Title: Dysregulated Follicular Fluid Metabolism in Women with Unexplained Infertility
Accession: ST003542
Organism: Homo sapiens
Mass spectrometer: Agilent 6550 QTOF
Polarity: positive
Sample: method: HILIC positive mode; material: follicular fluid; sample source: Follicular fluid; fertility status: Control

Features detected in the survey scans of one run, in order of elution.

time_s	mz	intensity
918	414.8807	1.7e3
918	138.1000	1.4e3
918	114.0638	1.2e3
918	193.0848	1.1e3
918	416.8742	9.7e2
922	182.0890	2.1e3
922	180.0752	2.0e3
922	238.0766	1.3e3
922	174.1465	1.3e3
922	185.0639	1.3e3
922	306.0904	1.0e3
927	260.0736	2.6e3
927	380.2157	2.0e3
927	256.0902	1.9e3
927	449.2404	9.3e2
927	248.0824	8.2e2
931	327.1556	3.1e3
931	216.0945	2.8e3
931	300.1058	2.7e3
931	221.0765	2.5e3
931	110.0347	2.2e3
931	383.2308	1.6e3
931	412.2248	1.3e3
931	193.0513	1.3e3
931	349.1570	1.1e3
937	418.0755	7.5e3
937	296.0974	4.2e3
937	152.0456	2.1e3
937	334.1404	1.6e3
937	176.9597	1.5e3
937	234.0766	1.3e3
937	366.1371	1.2e3
937	736.7152	1.1e3
937	261.0889	1.0e3
937	141.0353	9.4e2
940	316.9041	2.6e3
940	339.1565	1.4e3
940	160.1308	1.3e3
940	173.1269	1.3e3
940	171.0554	1.3e3
940	247.1635	1.2e3
940	105.9523	1.1e3
940	614.7523	1.0e3
940	472.8131	9.7e2
940	535.2864	9.4e2
946	161.0595	4.3e3
946	369.2107	1.9e3
946	336.8909	1.6e3
946	157.0248	1.4e3
946	240.0904	1.4e3
946	367.1373	1.3e3
946	211.1474	1.0e3
946	122.0796	1.0e3
950	124.0380	4.2e3
950	100.0809	3.2e3
950	151.0855	1.4e3
950	361.1048	1.2e3
950	347.1382	1.1e3
950	232.1153	9.4e2
950	132.0751	9.3e2
956	311.1209	7.2e3
956	438.8401	2.2e3
956	179.0488	2.1e3
956	327.1595	1.8e3
956	440.2407	1.7e3
956	162.0590	1.1e3
956	156.1111	1.1e3
956	436.2526	1.1e3
959	430.8576	3.6e3
959	230.1001	3.2e3
959	190.0696	1.9e3
959	578.7962	1.2e3
959	138.0262	1.1e3
959	469.2463	1.1e3
959	142.0951	1.0e3
965	296.1115	2.0e3
965	142.0852	1.5e3
965	174.0839	1.4e3
965	193.1302	1.3e3
965	381.2161	1.1e3
965	450.9469	1.1e3
965	201.1215	1.1e3
965	112.9999	1.1e3
965	193.0802	1.0e3
965	108.0663	9.6e2
965	700.7338	8.8e2
969	441.1062	5.4e3
969	134.0431	4.2e3
969	178.0239	1.8e3
969	463.0882	1.6e3
969	519.2921	1.2e3
969	324.9249	1.1e3
969	314.9284	1.1e3
969	377.1845	1.1e3
969	295.2005	9.6e2
969	312.1965	9.4e2
974	194.1152	8.2e3
974	613.1536	2.4e3
974	438.2399	1.6e3
974	307.0808	1.5e3
974	301.1371	1.4e3
974	468.9565	1.0e3
974	361.1561	8.4e2
978	286.0463	2.1e3
978	219.0894	1.6e3
978	490.2652	1.5e3
978	384.1129	1.4e3
983	239.0961	6.1e3
983	138.1260	4.3e3
983	216.0846	4.0e3
983	324.1572	3.0e3
983	335.1765	2.6e3
986	678.4721	3.0e3
986	178.1205	2.5e3
986	722.4979	2.5e3
986	766.5246	2.3e3
986	327.1555	1.8e3
986	268.1563	1.5e3
986	255.1397	1.4e3
991	302.3021	6.2e3
991	298.0497	5.2e3
991	606.2510	3.7e3
991	590.4208	3.6e3
991	397.1429	3.5e3
991	496.3346	3.1e3
991	634.4464	2.8e3
991	546.3942	2.7e3
991	623.2540	2.6e3
991	502.3687	2.5e3
991	258.2762	2.3e3
991	202.0696	2.2e3
991	286.2711	2.1e3
991	259.1077	1.6e3
994	491.3696	8.0e3
994	404.2662	7.3e3
994	330.3330	5.8e3
994	230.2454	3.9e3
994	365.2178	3.4e3
994	430.3829	2.6e3
994	245.1252	2.5e3
994	591.0109	2.0e3
994	625.2687	1.8e3
994	383.2260	1.6e3
999	332.3280	5.9e3
999	393.2924	5.6e3
999	372.3430	4.4e3
999	358.3639	4.3e3
999	367.3318	4.2e3
999	326.3748	4.2e3
999	312.3593	3.3e3
999	305.2999	2.4e3
999	314.3386	2.3e3
999	465.0438	2.2e3
999	284.3279	2.1e3
999	286.3070	2.0e3
1003	121.0278	5.6e3
1003	167.0324	4.7e3
1003	411.3592	4.6e3
1003	493.0355	4.5e3
1003	340.3900	3.7e3
1003	417.1579	3.1e3
1003	145.0955	1.8e3
1007	521.3762	8.1e3
1007	355.2805	6.5e3
1007	380.8544	4.0e3
1007	553.3834	3.2e3
1012	681.5711	4.9e3
1015	372.2396	7.7e3
1015	358.2244	7.4e3
1015	402.8361	4.7e3
1015	758.5627	4.5e3
1015	665.5770	3.8e3
1015	680.4744	3.8e3
1015	595.3641	3.4e3
1015	509.4991	3.2e3
1015	784.5742	3.1e3
1015	746.5620	3.1e3
1015	344.2091	3.1e3
1015	299.1463	2.8e3
1015	546.4818	2.2e3
1015	616.7626	1.8e3
1015	346.9064	1.7e3
1015	296.1284	1.4e3
1015	434.2381	1.4e3
1019	282.2762	6.6e3
1019	337.0058	4.8e3
1019	772.5847	3.9e3
1019	375.2581	3.1e3
1019	760.5754	3.1e3
1019	281.2921	2.8e3
1019	432.0910	2.2e3
1019	424.8175	2.2e3
1019	540.5328	2.1e3
1019	381.1848	2.1e3
1019	470.2531	2.1e3
1019	800.1304	2.0e3
1019	348.1911	1.9e3
1019	610.6158	1.9e3
1019	228.0878	1.8e3
1019	272.1013	1.7e3
1019	438.9532	1.7e3
1019	269.1152	1.6e3
1019	721.6378	1.6e3
1023	774.5935	7.8e3
1023	287.0519	4.7e3
1023	800.6090	4.4e3
1023	366.2013	4.3e3
1023	349.2112	2.4e3
1023	241.1254	2.4e3
1023	265.0005	2.0e3
1023	135.0772	1.8e3
1023	353.9324	1.8e3
1023	307.1290	1.6e3
1023	674.8961	1.6e3
1023	448.2542	1.5e3
1023	496.2686	1.3e3
1028	456.9630	5.7e3
1028	600.7947	3.6e3
1028	311.1954	3.1e3
1028	708.6917	2.8e3
1028	337.2115	1.8e3
1028	278.8777	1.7e3
1028	596.5963	1.7e3
1028	417.1646	1.5e3
1028	638.7500	1.5e3
1028	436.2244	1.4e3
1031	622.7774	7.7e3
1031	355.0160	6.3e3
1031	576.9210	5.4e3
1031	244.8938	4.5e3
1031	696.8793	4.2e3
1031	742.7348	3.9e3
1031	313.0351	3.9e3
1031	437.2380	3.6e3
1031	398.8346	3.3e3
1031	423.1660	2.3e3
1031	518.7922	2.0e3
1031	367.2006	1.9e3
1031	356.1678	1.9e3
1031	141.1005	1.6e3
1031	339.1581	1.6e3
1031	367.1672	1.5e3
1031	155.1158	1.4e3
1031	377.1845	1.2e3
1036	285.2295	4.2e3
1036	309.1802	4.1e3
1036	524.8009	3.8e3
1036	474.9737	3.8e3
1036	419.2274	3.5e3
1036	482.2597	3.1e3
1036	243.2028	2.8e3
1036	403.1967	2.7e3
1036	380.2164	2.5e3
1036	325.1754	2.4e3
1036	478.2297	2.3e3
1036	661.5315	2.3e3
1036	816.8371	2.1e3
1036	644.7589	2.0e3
1036	301.1378	2.0e3
1036	474.2338	1.8e3
1036	289.2245	1.8e3
1036	238.1070	1.6e3
1036	275.2083	1.6e3
1036	553.2964	1.5e3
1036	142.0951	1.5e3
1036	396.2199	1.4e3
1036	241.1442	1.4e3
1036	367.1369	1.4e3
1036	420.8166	1.4e3
1036	603.5194	1.3e3
1039	407.1922	8.2e3
1039	311.1603	7.6e3
1039	219.1804	6.1e3
1039	284.8859	5.7e3
1039	126.1263	5.1e3
1039	332.1597	5.1e3
1039	476.2489	4.9e3
1039	411.2230	4.5e3
1039	185.1990	4.3e3
1039	379.1974	4.2e3
1039	340.1876	4.1e3
1039	134.0947	4.1e3
1039	243.1826	4.1e3
1039	272.9664	4.1e3
1039	419.1914	4.0e3
1039	393.2120	3.9e3
1039	452.2485	3.5e3
1039	462.2334	3.4e3
1039	324.1574	3.4e3
1039	466.2642	3.2e3
1039	492.2446	3.0e3
1039	177.1363	2.7e3
1039	450.2353	2.5e3
1039	464.2489	2.4e3
1039	143.1523	2.4e3
1039	342.8436	2.3e3
1039	369.2113	2.3e3
1039	594.9318	2.3e3
1039	376.1862	2.2e3
1039	146.0944	2.2e3
1039	233.1620	2.2e3
1039	255.1367	2.1e3
1039	491.1163	2.1e3
1039	523.2864	2.1e3
1039	546.7833	1.8e3
1039	539.2818	1.8e3
1039	508.2749	1.8e3
1039	477.1014	1.7e3
1039	334.1398	1.6e3
1039	431.1901	1.6e3
1039	469.2460	1.5e3
1039	293.1856	1.4e3
1039	127.0717	1.4e3
1039	418.1600	1.4e3
1039	415.0381	1.1e3
1044	224.1288	6.8e3
1044	362.1705	5.9e3
1044	217.0479	5.7e3
1044	395.2276	4.6e3
1044	283.1919	4.4e3
1044	435.2229	4.4e3
1044	291.1327	4.3e3
1044	388.1456	3.8e3
1044	293.1494	3.6e3
1044	360.1577	3.5e3
1044	346.1752	2.9e3
1044	226.1080	2.8e3
1044	171.1835	2.6e3
1044	245.1986	2.6e3
1044	426.8250	2.4e3
1044	268.1551	2.4e3
1044	382.4115	2.4e3
1044	490.2642	2.3e3
1044	327.1673	2.1e3
1044	547.2856	2.1e3
1044	112.1108	2.0e3
1044	495.2640	1.9e3
1044	381.2094	1.7e3
1044	211.1510	1.4e3
1047	347.1220	4.6e3
1047	203.1518	4.1e3
1047	288.8574	3.8e3
1047	404.1426	3.0e3
1047	307.1653	2.6e3
1047	180.9017	2.6e3
1047	145.0916	2.3e3
1047	156.1117	2.0e3
1047	318.0968	1.8e3
1047	402.1641	1.8e3
1047	144.0790	1.8e3
1047	306.8672	1.8e3
1047	417.2118	1.6e3
1047	465.2382	1.6e3
1047	451.2496	1.4e3
1047	504.2443	1.3e3
1052	234.0749	5.4e3
1052	433.2074	4.4e3
1052	304.0791	2.7e3
1052	917.6941	2.6e3
1052	253.1621	2.1e3
1052	291.0853	1.7e3
1052	222.8863	1.7e3
1052	712.6366	1.5e3
1055	419.0827	6.3e3
1055	877.7178	5.7e3
1055	825.6862	4.8e3
1055	806.7159	4.4e3
1055	186.9095	4.0e3
1055	799.6708	4.0e3
1055	813.6856	3.9e3
1055	792.7007	3.7e3
1055	801.6853	3.7e3
1055	919.7072	3.6e3
1055	780.6990	3.5e3
1055	766.6841	3.0e3
1055	773.6542	2.8e3
1055	244.1080	2.8e3
1055	839.7030	2.8e3
1055	787.6699	2.7e3
1055	785.6545	2.5e3
1055	818.7155	2.4e3
1055	740.6697	2.0e3
1055	754.6849	1.7e3
1055	245.0955	1.4e3
1060	834.7468	7.5e3
1060	782.7156	6.0e3
1060	879.7326	5.9e3
1060	853.7173	5.2e3
1060	827.7017	5.0e3
1060	256.2608	4.9e3
1060	495.1456	4.7e3
1060	768.6997	4.5e3
1060	846.7465	4.4e3
1060	229.0955	3.9e3
1060	202.1048	3.3e3
1060	243.1109	3.0e3
1060	841.7173	2.9e3
1060	860.7622	2.7e3
1060	205.0715	2.4e3
1060	433.0980	2.2e3
